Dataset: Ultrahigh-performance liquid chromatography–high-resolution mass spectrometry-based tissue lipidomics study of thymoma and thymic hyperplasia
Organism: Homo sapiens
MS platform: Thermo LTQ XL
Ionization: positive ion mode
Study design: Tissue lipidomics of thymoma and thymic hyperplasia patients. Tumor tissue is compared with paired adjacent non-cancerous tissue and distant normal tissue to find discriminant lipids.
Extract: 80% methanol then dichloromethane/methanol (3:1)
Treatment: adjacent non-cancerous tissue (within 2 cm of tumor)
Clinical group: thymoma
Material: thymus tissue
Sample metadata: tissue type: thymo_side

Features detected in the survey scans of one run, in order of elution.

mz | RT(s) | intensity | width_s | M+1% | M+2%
412.777 | 527 | 1.5e4 | 8 | - | -
870.552 | 527 | 1.4e4 | 19 | - | -
786.870 | 527 | 1.2e4 | 14 | - | -
787.733 | 527 | 1.2e4 | 17 | - | -
786.288 | 527 | 1.1e4 | 11 | 127 | -
811.573 | 527 | 1.1e4 | 18 | - | -
787.469 | 527 | 1.1e4 | 10 | - | -
1170.942 | 527 | 1.0e4 | 22 | - | -
786.224 | 527 | 1.0e4 | 6 | - | -
786.978 | 527 | 7.0e3 | 9 | - | -
762.560 | 527 | 6.5e3 | 6 | - | -
809.584 | 528 | 4.8e4 | 19 | - | -
786.497 | 528 | 4.2e4 | 12 | 41 | -
786.519 | 528 | 4.0e4 | 15 | - | -
786.692 | 528 | 3.8e4 | 16 | 50 | -
786.719 | 528 | 3.7e4 | 14 | 55 | -
786.303 | 528 | 1.3e4 | 8 | 93 | -
787.003 | 528 | 1.1e4 | 9 | - | -
786.345 | 528 | 9.2e3 | 19 | 90 | -
789.170 | 528 | 8.5e3 | 20 | - | -
874.572 | 528 | 8.4e3 | 9 | - | -
970.555 | 528 | 8.0e3 | 23 | - | -
242.175 | 528 | 5.7e3 | 7 | - | -
786.751 | 529 | 1.7e4 | 14 | 55 | -
786.434 | 529 | 1.6e4 | 6 | 132 | -
786.400 | 529 | 1.5e4 | 8 | 134 | -
429.553 | 529 | 1.4e4 | 10 | - | -
787.772 | 529 | 1.3e4 | 10 | - | -
700.545 | 529 | 1.0e4 | 8 | - | -
267.983 | 529 | 9.9e3 | 28 | - | -
618.555 | 529 | 9.0e3 | 10 | - | -
805.571 | 529 | 8.7e3 | 12 | - | -
798.092 | 529 | 8.0e3 | 11 | - | -
787.441 | 529 | 7.8e3 | 17 | 101 | -
1111.657 | 529 | 5.3e3 | 8 | - | -
786.654 | 530 | 6.4e4 | 16 | - | -
786.667 | 530 | 4.6e4 | 12 | 45 | 26
761.624 | 530 | 2.3e4 | 20 | - | -
810.658 | 530 | 1.1e4 | 16 | - | -
786.877 | 530 | 8.0e3 | 10 | 71 | 94
283.450 | 530 | 5.5e3 | 12 | - | -
786.663 | 531 | 4.8e4 | 23 | 44 | 26
787.525 | 531 | 2.2e4 | 14 | - | -
734.538 | 531 | 1.8e4 | 15 | - | -
760.512 | 531 | 1.7e4 | 15 | - | -
786.331 | 531 | 1.3e4 | 16 | - | -
799.931 | 531 | 1.3e4 | 23 | - | -
384.334 | 531 | 1.2e4 | 13 | - | -
786.361 | 531 | 1.1e4 | 12 | - | -
764.559 | 531 | 9.7e3 | 17 | 60 | 46
716.522 | 531 | 9.4e3 | 24 | - | -
786.898 | 531 | 9.4e3 | 6 | - | -
871.557 | 531 | 8.2e3 | 12 | - | -
368.424 | 531 | 7.9e3 | 7 | - | -
130.086 | 531 | 7.4e3 | 5 | - | -
315.589 | 531 | 7.3e3 | 11 | - | -
844.535 | 531 | 5.3e3 | 6 | - | -
760.563 | 532 | 5.6e4 | 13 | - | -
728.603 | 532 | 2.2e4 | 11 | 47 | -
811.631 | 532 | 1.3e4 | 25 | - | -
842.579 | 532 | 1.2e4 | 18 | - | -
740.521 | 532 | 1.1e4 | 13 | - | -
682.487 | 532 | 9.3e3 | 27 | - | -
787.479 | 532 | 8.3e3 | 9 | - | -
810.679 | 532 | 7.4e3 | 11 | - | -
383.334 | 532 | 7.0e3 | 7 | - | -
907.609 | 532 | 5.2e3 | 7 | - | -
786.546 | 532 | 5.2e4 | 22 | - | -
198.117 | 532 | 2.9e4 | 8 | - | -
761.656 | 532 | 8.3e3 | 12 | - | -
748.586 | 533 | 6.8e4 | 17 | - | -
338.334 | 533 | 1.2e4 | 11 | - | -
768.474 | 533 | 1.1e4 | 9 | - | -
192.141 | 533 | 8.9e3 | 4 | - | -
810.670 | 533 | 8.7e3 | 26 | - | -
760.496 | 533 | 8.0e3 | 7 | - | -
198.198 | 533 | 6.2e3 | 13 | - | -
768.515 | 534 | 2.4e4 | 10 | 54 | -
768.603 | 534 | 1.5e4 | 15 | 52 | -
788.642 | 534 | 8.8e3 | 6 | - | -
241.622 | 534 | 7.6e3 | 7 | - | -
783.643 | 534 | 6.6e3 | 11 | - | -
429.374 | 534 | 5.9e3 | 6 | - | -
813.602 | 535 | 1.6e4 | 13 | - | -
627.526 | 535 | 8.6e3 | 7 | - | -
126.055 | 535 | 7.8e3 | 12 | - | -
540.534 | 536 | 5.0e4 | 10 | 39 | -
884.521 | 536 | 9.6e3 | 20 | - | -
749.589 | 537 | 2.9e4 | 17 | - | -
198.118 | 537 | 2.6e4 | 10 | - | -
658.540 | 537 | 1.7e4 | 11 | 45 | -
627.504 | 537 | 1.2e4 | 13 | - | -
577.481 | 537 | 1.0e4 | 14 | - | -
639.496 | 537 | 8.9e3 | 16 | - | -
760.684 | 537 | 8.1e3 | 8 | - | -
198.036 | 537 | 6.0e3 | 13 | - | -
790.533 | 538 | 2.6e4 | 11 | 53 | -
852.504 | 538 | 1.3e4 | 14 | - | -
660.556 | 538 | 1.2e4 | 11 | - | -
655.469 | 538 | 1.2e4 | 16 | - | -
